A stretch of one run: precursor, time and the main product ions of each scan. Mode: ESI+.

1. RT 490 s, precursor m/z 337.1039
200.858  95
257.849  121
277.178  179
337.104  999

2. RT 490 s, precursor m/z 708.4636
173.115  68
177.110  79
240.888  41
270.074  50
287.150  45
312.168  51
347.093  40
351.248  60
361.762  56
371.175  77
413.317  53
414.135  48
452.027  54
456.080  46
469.364  38
479.236  77
543.420  75
583.331  39
614.264  53
627.494  53
629.430  41
647.426  51
659.414  74
672.071  40
697.955  60
698.487  46
698.981  53
699.473  56
705.450  42
708.465  999

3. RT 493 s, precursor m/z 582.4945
82.026  272
175.095  181
195.106  55
200.031  228
201.040  140
239.099  233
241.153  170
270.247  200
281.134  71
281.244  167
294.206  280
311.266  198
313.302  143
314.319  187
315.174  200
325.223  143
335.296  318
394.337  263
396.250  96
405.298  198
412.785  203
425.323  151
428.955  176
513.355  80
525.739  140
533.724  176
547.399  195
549.690  102
560.894  71
564.711  123
565.464  110
566.464  132
567.305  154
579.389  154
579.579  176
582.495  999

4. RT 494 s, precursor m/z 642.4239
127.116  63
141.168  46
203.110  49
221.135  49
233.172  65
254.254  66
261.154  57
278.821  61
306.816  62
327.218  54
339.260  54
340.856  59
362.212  72
364.821  49
365.214  75
396.919  63
401.206  51
441.303  72
457.354  54
458.070  59
460.710  77
464.787  84
474.314  49
480.242  46
495.090  54
608.297  62
613.346  62
631.456  78
639.431  58
639.956  76
640.453  174
640.496  67
642.427  999

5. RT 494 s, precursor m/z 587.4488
89.062  636
133.085  733
141.164  367
144.078  481
161.121  320
178.108  326
185.115  229
218.112  242
271.124  209
274.217  269
276.153  377
285.811  235
287.150  303
289.210  175
335.156  182
341.330  188
364.770  219
377.219  175
385.304  182
421.236  188
449.914  145
467.364  266
486.714  158
499.371  198
527.384  262
557.395  185
558.434  175
569.548  168
573.346  256
585.391  114
585.429  168
587.448  999

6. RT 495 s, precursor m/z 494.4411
99.081  267
115.075  264
197.220  176
203.180  132
224.158  196
227.235  387
255.188  272
255.276  141
285.281  226
299.168  158
314.303  310
314.323  328
323.206  246
344.766  193
360.299  144
400.852  170
426.699  188
448.802  179
449.979  357
477.428  999
478.414  270
478.453  264
485.817  293

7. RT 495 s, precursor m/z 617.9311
97.101  472
125.129  672
133.085  418
169.215  681
177.110  899
185.881  627
239.156  790
251.129  999
277.121  754
321.229  699
337.107  463
351.308  545
357.228  781
380.278  663
421.233  518
429.397  454
441.399  590
484.280  781
500.343  445
507.272  781
557.303  463
605.864  699
609.433  563
614.374  472
615.440  772

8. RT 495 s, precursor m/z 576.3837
89.059  53
133.089  63
167.094  18
177.109  83
183.215  22
221.148  24
225.182  24
226.950  28
265.166  22
341.350  24
371.259  20
378.227  20
417.169  18
448.252  26
455.324  19
465.258  19
506.873  24
528.942  19
529.314  20
535.458  25
545.533  31
546.366  23
557.541  19
565.388  20
573.441  43
573.899  129
574.295  21
574.399  31
576.382  999

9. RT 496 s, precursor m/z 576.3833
89.063  27
97.101  15
122.060  15
133.082  19
172.998  21
178.128  21
188.103  16
195.213  14
210.121  27
232.124  16
237.210  13
263.160  15
320.193  15
331.174  13
363.264  13
377.212  33
413.287  15
419.219  18
421.239  28
424.304  14
426.335  13
439.241  13
525.277  20
553.307  14
565.395  55
565.899  20
569.304  24
573.906  71
574.416  18
574.461  13
576.384  999

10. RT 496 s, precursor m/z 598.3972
89.054  56
141.161  29
162.991  27
177.109  41
188.098  36
229.101  34
232.131  36
271.144  31
283.148  36
298.309  26
341.335  55
359.276  26
377.207  49
411.347  36
429.282  27
545.410  28
550.104  37
579.739  28
581.072  31
587.400  58
588.406  27
595.926  130
596.417  80
596.467  44
596.516  45
596.882  33
598.400  999

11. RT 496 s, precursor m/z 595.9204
89.060  430
99.056  488
117.115  430
123.080  639
133.089  999
177.107  604
184.887  604
207.015  453
221.137  540
227.138  441
231.197  552
273.134  488
273.183  755
297.314  569
310.316  401
311.228  465
358.277  412
362.807  500
364.835  517
377.218  465
418.752  662
419.232  500
432.264  436
471.347  424
473.310  383
535.844  453
571.998  482
574.184  447
583.468  395
593.441  534
593.476  639
594.406  418
595.916  383

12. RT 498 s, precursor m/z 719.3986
117.090  65
133.085  26
157.122  25
171.979  36
246.140  46
287.132  36
301.372  23
313.200  89
317.020  44
328.220  24
331.226  38
349.251  31
389.271  23
401.216  35
437.274  35
477.360  26
532.870  45
537.405  31
554.877  51
555.424  26
557.313  48
579.418  25
588.336  26
595.828  32
599.449  100
600.458  45
618.456  27
619.462  22
621.427  33
640.283  35
642.476  22
664.116  39
679.451  46
715.436  23
717.483  40
719.400  999

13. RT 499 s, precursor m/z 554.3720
133.089  82
195.105  73
253.289  56
284.855  69
297.271  80
306.810  62
311.296  63
337.943  69
377.213  89
413.258  79
417.236  62
422.793  54
453.393  59
467.368  60
471.350  103
480.379  55
485.354  62
501.352  54
507.295  58
521.358  77
536.999  82
540.497  90
541.992  67
543.383  98
551.304  94
551.362  52
552.387  100
552.443  73
554.372  999

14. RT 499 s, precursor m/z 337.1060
151.108  238
151.181  35
221.083  109
311.192  129
318.193  176
320.302  116
337.103  999

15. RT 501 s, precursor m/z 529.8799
113.133  589
133.084  999
157.084  782
175.098  387
254.037  596
281.974  318
313.312  527
342.342  534
365.279  139
369.291  480
383.324  403
388.764  410
414.270  581
427.313  511
433.396  953
434.388  999
450.417  503
487.788  395
490.700  449
498.688  480
527.373  542
527.414  457
527.837  194
528.289  349
528.352  116

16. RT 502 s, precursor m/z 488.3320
89.056  50
89.075  59
100.114  59
101.071  125
117.088  56
144.077  59
149.028  39
232.127  75
261.127  53
269.253  45
276.151  76
283.174  65
331.177  49
333.194  44
341.331  38
351.194  104
372.237  53
375.200  52
377.205  42
400.276  52
417.247  36
421.238  50
437.237  49
457.103  45
477.344  45
477.840  79
481.267  81
486.353  48
488.335  999

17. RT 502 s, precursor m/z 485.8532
133.086  914
175.116  335
177.112  664
191.156  653
193.120  307
217.100  369
219.127  318
254.145  335
257.148  488
283.176  568
327.202  312
333.186  601
340.209  420
342.319  613
351.200  914
371.138  431
378.256  545
402.166  318
413.262  426
413.298  324
414.259  494
414.288  449
415.314  454
421.235  261
433.319  386
443.312  375
477.345  999
481.264  579
481.329  369
483.342  511

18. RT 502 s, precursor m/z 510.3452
118.087  369
133.083  264
149.024  751
167.035  271
179.092  271
204.945  232
222.959  503
240.973  108
255.267  173
266.847  72
287.971  235
343.315  290
374.730  196
391.283  268
414.281  242
429.308  193
433.382  317
434.395  232
444.036  62
474.307  222
490.818  196
493.188  317
499.379  46
508.293  238
510.349  999

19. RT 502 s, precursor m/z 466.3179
139.147  67
177.122  116
188.108  55
226.092  59
263.039  39
283.177  71
325.100  51
329.697  44
353.909  93
358.951  38
419.226  38
437.232  74
455.326  57
455.344  69
455.835  50
466.317  999

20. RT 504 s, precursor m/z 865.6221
117.090  5
149.022  5
214.188  6
245.122  5
283.027  6
677.798  6
828.465  5
844.645  5
850.712  8
861.670  7
862.697  7
865.622  999

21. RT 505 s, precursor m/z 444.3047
211.889  56
218.923  215
230.116  148
255.035  234
284.812  134
371.254  153
389.405  180
420.722  226
425.430  258
426.323  137
442.373  228
444.307  999

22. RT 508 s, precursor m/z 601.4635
176.131  167
178.879  139
180.918  224
191.892  111
268.193  90
273.936  144
284.815  127
313.320  106
333.243  158
356.060  106
397.252  259
415.036  134
453.352  167
465.399  158
482.714  120
483.353  191
497.368  78
535.697  125
555.987  158
576.921  181
599.427  170
599.577  115
601.455  999

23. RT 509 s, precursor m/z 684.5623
99.069  33
116.078  51
126.135  48
157.123  29
212.094  35
234.179  26
239.151  63
255.160  55
267.153  30
286.841  30
337.238  30
354.312  39
385.368  36
410.244  31
415.236  28
423.354  29
448.267  32
459.343  32
460.822  40
500.399  32
505.328  44
512.360  30
548.387  37
565.435  29
601.442  46
601.473  47
602.474  61
621.440  29
636.423  39
666.575  40
667.534  212
668.548  48
669.557  45
679.457  27
682.529  30
684.562  999

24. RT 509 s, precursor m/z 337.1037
182.094  90
236.139  157
334.697  55
335.270  69
337.108  999

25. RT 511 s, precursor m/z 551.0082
99.080  106
141.172  106
166.026  76
294.818  90
297.277  38
342.346  59
356.879  55
368.987  80
371.010  44
384.734  63
412.827  72
469.385  999
470.240  111
470.388  256
471.380  79
487.067  48
505.884  52
527.768  63
535.473  104
536.990  80
537.494  78
538.485  114
538.991  77
549.407  50

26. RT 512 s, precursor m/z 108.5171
108.078  999

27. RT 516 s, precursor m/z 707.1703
111.081  27
161.128  20
225.063  26
231.166  26
251.015  23
267.000  20
283.050  22
287.013  24
302.053  29
316.193  24
357.074  23
371.105  39
373.096  36
374.098  37
375.082  19
383.214  21
395.419  22
424.753  20
429.089  31
431.081  22
442.782  19
445.117  26
446.122  55
540.446  27
540.703  22
571.329  37
572.346  20
703.450  36
703.527  102
704.408  127
704.540  84
705.219  22
705.417  28
705.532  27
705.589  25
707.172  999

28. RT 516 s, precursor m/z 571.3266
117.087  29
177.133  24
269.817  26
284.858  36
285.129  34
285.281  26
310.252  31
313.317  14
342.764  29
365.149  32
393.330  20
397.347  33
400.729  35
403.311  19
427.308  29
430.135  14
434.906  23
451.377  205
452.373  100
453.381  57
473.253  44
477.421  22
489.352  44
523.689  27
523.912  15
535.315  15
537.010  60
541.409  22
553.698  11
556.990  36
568.421  31
568.566  16
569.320  25
569.565  23
571.326  999

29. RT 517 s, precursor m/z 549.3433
94.069  29
177.144  25
303.160  22
313.279  24
363.215  21
394.783  27
451.374  36
469.298  26
469.385  999
469.541  21
470.393  315
470.447  25
471.395  72
480.990  26
528.985  33
537.002  135
537.488  21
537.996  29
549.344  20

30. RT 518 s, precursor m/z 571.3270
200.861  22
209.098  36
284.810  42
311.346  35
318.778  12
352.794  34
369.164  37
393.331  69
405.322  23
438.911  14
445.788  21
451.373  220
452.378  27
453.369  27
510.726  43
528.488  35
563.086  10
566.932  20
568.577  18
569.020  10
569.456  34
571.326  999

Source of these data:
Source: Homo sapiens
MS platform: maXis
Preparation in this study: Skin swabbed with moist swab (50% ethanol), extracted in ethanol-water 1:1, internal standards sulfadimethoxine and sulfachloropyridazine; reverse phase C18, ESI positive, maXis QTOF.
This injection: extract: ethanol-water 1:1; method: C18 reverse phase, ESI positive, maXis; material: facial skin swab; clinical group: healthy
Dataset: Shiseido skin samples
MassIVE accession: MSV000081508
